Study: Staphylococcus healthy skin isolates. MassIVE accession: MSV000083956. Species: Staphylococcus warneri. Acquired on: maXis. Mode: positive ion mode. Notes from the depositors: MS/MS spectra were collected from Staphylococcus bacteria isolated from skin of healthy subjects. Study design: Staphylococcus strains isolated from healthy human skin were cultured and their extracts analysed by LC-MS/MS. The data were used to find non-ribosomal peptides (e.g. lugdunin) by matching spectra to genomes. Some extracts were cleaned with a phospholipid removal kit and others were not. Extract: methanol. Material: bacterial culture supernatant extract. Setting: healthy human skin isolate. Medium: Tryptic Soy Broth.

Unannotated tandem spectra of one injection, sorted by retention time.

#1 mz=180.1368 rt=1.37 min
strong (>30%): 84.0790 86.0772 118.0896 127.0838 129.1006 147.1101 153.1453 165.0529 180.1347
medium (5-30%): 130.0842 177.0779

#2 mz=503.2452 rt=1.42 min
strong (>30%): 187.1066 243.1103 244.1284 503.2445
medium (5-30%): 112.0893 132.0738 156.0700 198.0845 209.0534 215.1122 226.0825 227.1051 229.1210 230.1214 234.1142 241.0827 244.0919 247.1148 253.1175 261.1415 296.0895 298.1076 301.1441 314.0717 331.1534 344.1784 345.1858 346.1753 354.1755 372.1483 373.1387 484.2349 485.2196 486.1797 500.2849 501.2701

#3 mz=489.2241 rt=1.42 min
strong (>30%): 203.1039 229.1525 231.0965 261.0883 263.1398
medium (5-30%): 101.0716 129.0620 147.0731 167.0826 171.0742 182.0442 199.0687 204.1032 211.1107 217.0842 217.1327 226.1550 229.1166 230.1315 230.1574 244.0991 244.1340 244.1671 245.0541 245.0789 246.0531 261.1376 262.1199 262.1374 263.0745 263.1029 277.1049 444.2485 486.2571 487.2038 487.2801

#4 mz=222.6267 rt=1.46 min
strong (>30%): 115.0858 130.0472 173.1298 201.1234
medium (5-30%): 84.0444 88.0345 99.0073 102.0590 116.0999 120.0812 133.0615 139.0943 167.0459 167.1501 174.1307 184.0967 185.1604 196.1343 199.1071 200.1294 202.1247 205.1131 211.1371 213.0918 213.1539
weak (<5%): 101.0697 128.1094 129.0670 129.8549 131.0510 166.1235 183.0693 199.0390 200.1046 205.0758 214.0332

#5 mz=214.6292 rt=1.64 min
strong (>30%): 130.0494 157.1281
medium (5-30%): 84.0472 87.0654 101.0735 102.0848 103.0529 115.0848 116.0650 147.0768 166.1203 168.1009 169.1317 181.0721 181.1046 183.0743 185.1259 186.1309 197.1338 205.9849 213.1114
weak (<5%): 84.0799 110.0945 143.1195 158.1403 169.1079 170.1131 183.1065 183.1467 187.1260 195.1298 200.0984 206.1114

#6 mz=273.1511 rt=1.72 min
strong (>30%): 230.1130
medium (5-30%): 84.0425 85.0263 86.0985 118.0881 119.0819 120.0787 129.1026 155.0834 166.0874 168.1044 169.1307 186.0902 195.0465 195.0825 196.0551 196.0765 197.1341 199.1134 202.1184 210.0770 212.1311 213.0855 213.1171 215.1362 231.1197 234.0983 234.1298 236.1432 241.1338 249.1369 255.1292 266.1095 270.1008 271.1829

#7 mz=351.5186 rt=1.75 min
strong (>30%): 110.0737 120.0716 120.0834 127.0824 129.0984 166.0929 175.0885 185.0924 187.0727 203.0872 223.1564 244.1270 245.0809 260.1954 272.1395
medium (5-30%): 106.0460 116.0714 136.0893 147.1184 156.0800 175.1205 178.1331 183.1584 188.0753 201.1285 217.0870 223.1146 226.1635 235.1100 239.1470 246.1276 251.1413 281.1285 344.1777 345.1704 349.1845

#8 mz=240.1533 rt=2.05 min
strong (>30%): 86.0976 110.0714 166.0608 234.1251
medium (5-30%): 87.0995 111.0949 116.0735 120.0816 156.0753 167.0588 178.1340 180.0728 190.1350 192.0337 199.1801 217.1507 221.1295 223.1563 224.1598 229.1516 234.0787 235.1221
weak (<5%): 76.0434 81.0439 95.0645 136.1046 175.1103 189.1098 193.0743 193.0950 194.1478 200.1759 213.0898 223.0984 233.1346

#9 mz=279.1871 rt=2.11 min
strong (>30%): 116.0712
medium (5-30%): 117.0750 129.1028 212.1384 230.1503 256.1661
weak (<5%): 213.1591

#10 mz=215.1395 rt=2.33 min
strong (>30%): 215.1417
medium (5-30%): 169.1360 186.0826 187.1576 197.1174 199.0641

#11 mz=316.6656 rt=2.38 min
strong (>30%): 116.0701 127.0877 175.0914 186.1262 284.1259 302.1517
medium (5-30%): 86.0984 102.0580 117.0754 120.0817 129.1020 132.1043 137.0767 148.0629 159.0866 185.1323 187.0750 187.1257 188.0703 202.1266 203.0815 205.1006 214.1088 215.1315 229.1512 235.1137 243.1356 255.1521 256.1147 256.1315 256.1733 272.1360 273.1426 285.1284 303.1541 311.1589

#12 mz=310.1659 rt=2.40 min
strong (>30%): 104.0534 244.1652
medium (5-30%): 102.0516 105.0585 129.0998 130.0471 147.0764 147.1100 206.0983 217.1328 226.1563 227.1017 227.1548 228.1006 244.1353 245.1310 245.1664 251.1223 279.1140
weak (<5%): 101.0711 116.0780 120.0793 130.0869 131.0776 163.0895 201.1083 213.1358 226.1178 244.0999 252.1266 280.1203 300.1617

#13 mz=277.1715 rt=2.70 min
strong (>30%): 86.0930 132.1056 167.0829 183.1486 195.0790 212.1061 229.1537 230.1590
medium (5-30%): 87.0573 132.0850 136.0804 151.0898 153.0579 167.1117 184.1147 184.1557 185.0927 195.1129 196.1288 211.0976 211.1517 212.1314 213.1023 214.0492 214.1488 215.0598 231.0819 231.1458 233.1072 249.1360 258.1405 259.1105 262.1385 262.1524 264.1342

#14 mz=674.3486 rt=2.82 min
strong (>30%): 212.1033 229.1534 245.1311 440.2504 668.3582 669.3669 674.3515
medium (5-30%): 183.1464 195.0717 197.1052 201.1212 213.1109 214.1298 217.1371 218.1379 226.1197 230.1158 230.1552 231.1583 243.1346 244.1297 266.1163 309.1454 326.1986 341.1830 343.1940 351.1989 430.2249 441.2545 442.2569 443.2587 496.2755 497.2810 527.2858 671.3760 672.3719

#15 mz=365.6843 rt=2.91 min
strong (>30%): 167.0825 244.1670
medium (5-30%): 104.0537 116.0725 147.1151 168.0858 215.0838 216.0874 217.1330 229.1546 243.0787 245.1264 245.1675 340.1341
weak (<5%): 120.0653 120.0840 129.1051 201.1161 218.1325 219.1555 226.1564 229.1027 247.1452 290.1533

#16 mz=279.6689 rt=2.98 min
strong (>30%): 120.0815 166.0854 171.1492 199.1439
medium (5-30%): 86.0983 121.0843 126.0510 167.0925 167.1184 169.1351 172.1558 180.1000 195.1120 197.1294 200.1467 263.1414
weak (<5%): 94.0794 98.0621 103.0507 104.0664 121.0482 131.0459 144.0760 165.0770 196.1160 209.1584 264.1444 269.2099

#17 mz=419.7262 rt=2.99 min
strong (>30%): 230.1142
medium (5-30%): 116.0740 133.0624 155.0801 183.1516 197.1289 213.0906 217.1298 229.1461 231.0976 245.1297 252.1347 337.2253 365.2187 399.2032
weak (<5%): 131.0210 131.0569 136.0695 185.1219 206.1291 215.1253 225.1031 230.0593 230.1586 231.0644 232.1013 240.1598 240.1793 244.0895 244.1267 258.1123 268.1282 291.1250 317.1570 354.2009 366.2177

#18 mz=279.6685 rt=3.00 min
strong (>30%): 120.0825 166.0892 171.1500
medium (5-30%): 86.0964 121.0803 167.0960 169.1318 182.1182 195.1155 197.1008 197.1293 199.1451 263.1369 264.1456
weak (<5%): 120.1466 126.0518 144.0834 149.0584 170.0585 183.1251 200.1593 266.1889 268.1295 278.1423

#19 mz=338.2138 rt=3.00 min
strong (>30%): 116.0710 237.1333
medium (5-30%): 86.0998 110.0468 110.0680 117.0676 118.0912 129.1042 130.0529 148.0561 166.0549 170.0595 171.1172 175.1031 195.1124 198.1306 209.1384 216.1427 220.0474 220.1145 221.0671 229.1507 246.1439 247.1121 247.1323 251.1189 251.1494 257.1496 261.1396 262.1431 279.1461 287.1801 289.1479 298.1791 304.2156 332.1896

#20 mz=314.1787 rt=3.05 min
strong (>30%): 217.1345 245.1259
medium (5-30%): 183.1513 218.1307 229.1541 246.1311 284.1358 302.1484 314.1821
weak (<5%): 86.0976 120.0786 132.1000 173.0909 181.1322 188.0851 198.1318 226.1269 245.0765 252.1369 257.1243

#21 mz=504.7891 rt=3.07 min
strong (>30%): 230.1139
medium (5-30%): 213.0871 226.1179 229.1549 231.1169 468.2422
weak (<5%): 197.1265 198.1254 339.2049

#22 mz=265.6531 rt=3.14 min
strong (>30%): 86.0945 127.0911 155.0829 256.1438
medium (5-30%): 86.0649 120.0789 128.0806 132.0947 151.0509 156.0795 183.1445 199.1241 202.1348 227.1233 229.1562 243.1069 245.1346 247.1301 252.1373 256.0941 256.1201 257.1377
weak (<5%): 127.0544

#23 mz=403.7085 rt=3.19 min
strong (>30%): 116.0710 245.1129
medium (5-30%): 104.0567 118.0893 120.0782 140.0725 141.1017 169.0965 181.0957 183.1492 184.1001 200.1409 209.1323 217.1336 219.1464 220.1526 227.0599 229.1544 235.1208 244.1256 245.0615 246.1247 247.1409 248.1391 270.1618 279.1095 288.1707 296.1653 316.1657 318.1567 318.1863 332.1879 349.1985 386.1785 392.1791 402.1974

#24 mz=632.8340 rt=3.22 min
strong (>30%): 230.1145 244.1294 609.3401
medium (5-30%): 116.0706 147.0770 183.1498 215.1394 217.1364 226.1266 229.1555 231.1184 245.1325 252.1335 263.1406 337.2249 343.1700 360.1880 365.2185 366.2199 371.1609 384.2325 610.3464 629.3533 630.3586 631.2922
weak (<5%): 227.1026 230.1588 246.1353 300.1189 344.1806 357.2069 361.1830 376.1856 385.2305 413.2066 428.2056

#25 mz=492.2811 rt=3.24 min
strong (>30%): 173.1267 203.1026 229.1543 326.2073 327.2109
medium (5-30%): 116.0707 167.1164 169.1336 171.1506 195.1135 199.1441 201.1228 204.1034 212.1082 213.1207 217.1335 226.1193 227.1111 230.1141 230.1554 235.1080 243.1058 244.1320 245.1324 263.1061 328.2221 331.1573 340.1592 341.1501 341.1777 358.2173 362.1715 425.2415 427.2652 453.2412 455.2536

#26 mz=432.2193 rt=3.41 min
strong (>30%): 120.0813 223.1071
medium (5-30%): 116.0725 117.0737 118.0899 121.0770 169.1006 185.1619 198.1218 199.1106 213.1638 226.1214 227.1025 229.1522 231.1779 244.1317 245.1283 263.1343 276.1667 300.1759 310.2089 316.1734 326.1630 374.1647 397.2061 407.2317 409.2751 413.2177
weak (<5%): 86.0926 186.1249 197.1394 214.1038 226.0903 299.1841 311.2169 325.1512

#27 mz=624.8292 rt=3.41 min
strong (>30%): 116.0708 215.1413 217.0803 229.1557 622.0303 624.8281
medium (5-30%): 110.0724 171.0765 183.1462 187.1103 189.0909 195.1114 201.1197 217.1280 226.1233 227.1005 229.1135 230.1185 244.1305 245.1126 246.1202 251.1538 316.1511 326.2071 341.1823 344.1431 344.1830 360.1888 364.2398 383.2273 424.2622 445.1937 457.2169 583.3267 622.3154 623.0294

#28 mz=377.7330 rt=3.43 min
strong (>30%): 116.0694 229.1549
medium (5-30%): 86.1000 91.0571 169.1338 183.1535 190.1226 195.1517 197.0937 197.1298 208.1521 213.1646 217.1352 225.1688 229.0660 230.1598 231.1606 233.0856 237.1730 238.1983 245.1306 247.1677 250.1591 263.1375 265.1659 282.1964 290.1412 295.2018 296.1964 297.1960 314.0739 330.1913 358.2101 360.1839 369.1926 376.1914

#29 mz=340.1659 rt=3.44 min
strong (>30%): 234.1249 340.1672
medium (5-30%): 116.0735 132.1052 161.0603 167.0708 179.1254 188.0654 189.0649 193.0947 199.0585 201.0460 207.1168 212.1889 222.0562 227.1012 229.1583 230.1240 233.1294 235.1194 243.1307 244.1181 260.0700 297.1718 314.1812 327.1598
weak (<5%): 107.0546 164.0743 183.0134 223.1021 234.0867 291.1320 319.1822 321.1768 328.1496

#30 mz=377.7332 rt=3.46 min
strong (>30%): 86.0972 102.0580 116.0686 129.1053 132.1040 144.1228 166.1251 169.1303 171.1188 175.0860 181.0921 192.1169 197.1278 212.0946 212.1349 218.0804 218.1485 220.1380 227.1070 229.1199 229.1584 231.1287 247.1288 248.1395 250.1329 279.1833 282.1896 297.0974 312.6753 338.2339 359.1223 360.1916 376.2318
medium (5-30%): 174.1315 183.1521 223.1053

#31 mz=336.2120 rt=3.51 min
strong (>30%): 120.0814 132.1018 171.1465
medium (5-30%): 86.1007 98.0698 126.0634 147.0732 167.1138 170.1374 172.0999 179.1157 183.1360 189.1260 193.1306 195.0974 197.1326 199.1368 217.1374 221.1380 223.1049 232.0928 244.1323 245.1307 263.1275 267.1457 278.8678 289.0718 294.1697 296.1778 296.2114 314.1887 318.1238 319.2036 324.2069 334.1230 334.1477

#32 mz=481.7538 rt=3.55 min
strong (>30%): 120.0805 223.1090 245.1255
medium (5-30%): 102.0569 116.0744 117.0660 121.0859 157.0883 171.1134 172.1257 192.1078 198.0713 199.1071 211.1472 217.1301 224.1077 227.0779 227.1044 229.1544 244.1334 251.1569 255.1465 268.0923 279.1497 298.1728 326.1717 342.1882 356.1933 359.1919 364.2414 365.1686 387.2209 387.2477 415.2388 422.1696 479.2603

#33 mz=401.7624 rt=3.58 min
strong (>30%): 229.1553
medium (5-30%): 86.0945 116.0733 166.0629 223.1551 229.0967 230.1541 234.1214 249.1062 251.1492 261.1337 270.1501 323.1760 324.2330 336.2161 364.2322 365.2363 376.2021
weak (<5%): 159.0760 178.1273 179.1322 183.0836 184.1580 186.0651 197.1288 200.1255 205.1012 217.0832 221.1035 250.0947 252.1517 279.1307 331.1859 346.2234 380.1673 383.1360

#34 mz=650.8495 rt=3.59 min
strong (>30%): 230.1138 244.1306
medium (5-30%): 116.0714 147.0753 169.1357 173.1285 183.1501 185.0931 195.1153 197.1282 201.1212 213.0928 213.1604 215.1342 217.1345 227.0971 229.1548 231.1180 245.1237 252.1371 261.1222 300.1897 310.2145 337.2220 344.1832 365.2180 376.1857 423.2978 440.2528 455.2585 463.2492 594.3251 595.3182
weak (<5%): 211.1424 230.1544 371.2043

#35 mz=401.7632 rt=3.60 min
strong (>30%): 116.0725 166.0644 229.1566 251.1532 362.1817
medium (5-30%): 86.0956 110.0693 129.0965 169.1298 175.1095 178.1346 179.1124 187.0708 189.0971 197.1291 204.0711 213.0593 223.1156 224.1532 226.1116 227.0876 229.1257 230.1648 234.1179 248.9993 249.0932 249.1121 256.1165 263.1233 279.1561 327.1277 327.1671 337.1577 364.2331 366.2353 382.1826

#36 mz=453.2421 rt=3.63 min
strong (>30%): 116.0748 215.1442 225.0671 229.1526 251.1525
medium (5-30%): 86.0930 87.1001 133.0609 166.0871 168.0975 171.1124 176.0919 178.1317 183.1477 195.1004 197.0904 211.1583 212.1527 227.1017 231.1697 233.1430 253.1570 256.1280 257.1458 262.1264 268.1551 296.2416 326.1740 330.2055 339.2044 342.1882 352.2035 353.1924 354.1475 392.2335 451.2350

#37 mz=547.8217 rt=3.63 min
strong (>30%): 116.0734 229.1570 244.1272
medium (5-30%): 120.0809 136.0800 178.0901 184.1039 195.1145 199.1477 206.0946 211.1100 211.1508 212.1425 213.1205 213.1585 215.1406 226.1128 227.0957 228.1453 230.1142 230.1562 235.1466 245.1282 252.1297 258.1284 284.1250 291.1692 325.1501 326.2111 342.1699 344.1852 393.2289 414.1561 527.2539 546.2999 547.8230

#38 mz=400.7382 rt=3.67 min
strong (>30%): 110.0717 116.0724 362.1850
medium (5-30%): 86.0998 117.0727 120.0823 160.0835 167.0665 170.0652 175.1106 176.1345 180.1262 183.1543 185.1351 187.1067 195.1154 195.1673 201.1004 205.0757 216.1138 220.1077 229.1160 229.1555 233.1447 251.1497 256.1427 276.1248 280.1181 285.1057 302.1555 303.1478 329.2273 331.1962 334.1816 363.1862 398.2710

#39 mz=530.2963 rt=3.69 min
strong (>30%): 215.1405 229.1545 530.2913
medium (5-30%): 86.0998 104.0513 116.0721 127.0876 129.1011 155.0815 156.0814 159.0879 160.0901 171.1116 183.1486 185.1627 195.1106 200.1379 205.0966 216.1442 217.1236 221.1331 226.1222 227.1075 230.1580 239.1392 244.1295 245.1123 246.1111 263.1337 272.1657 302.1454 303.1508 326.1719 328.1521 359.1743 424.7856

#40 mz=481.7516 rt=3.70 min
strong (>30%): 106.0498 116.0674 120.0803 199.1075 215.1387 223.1074 229.1569 244.1277 254.1479 326.1877 366.2393 471.2383
medium (5-30%): 152.0561 171.1093 183.0727 217.1359 225.1206 227.1009 228.1420 229.1099 230.1622 232.0921 234.0865 235.1414 243.1208 266.0623 294.1869 296.0805 308.1952 332.1748 334.1738 337.2292 365.2309 367.1885 429.2225 432.1938
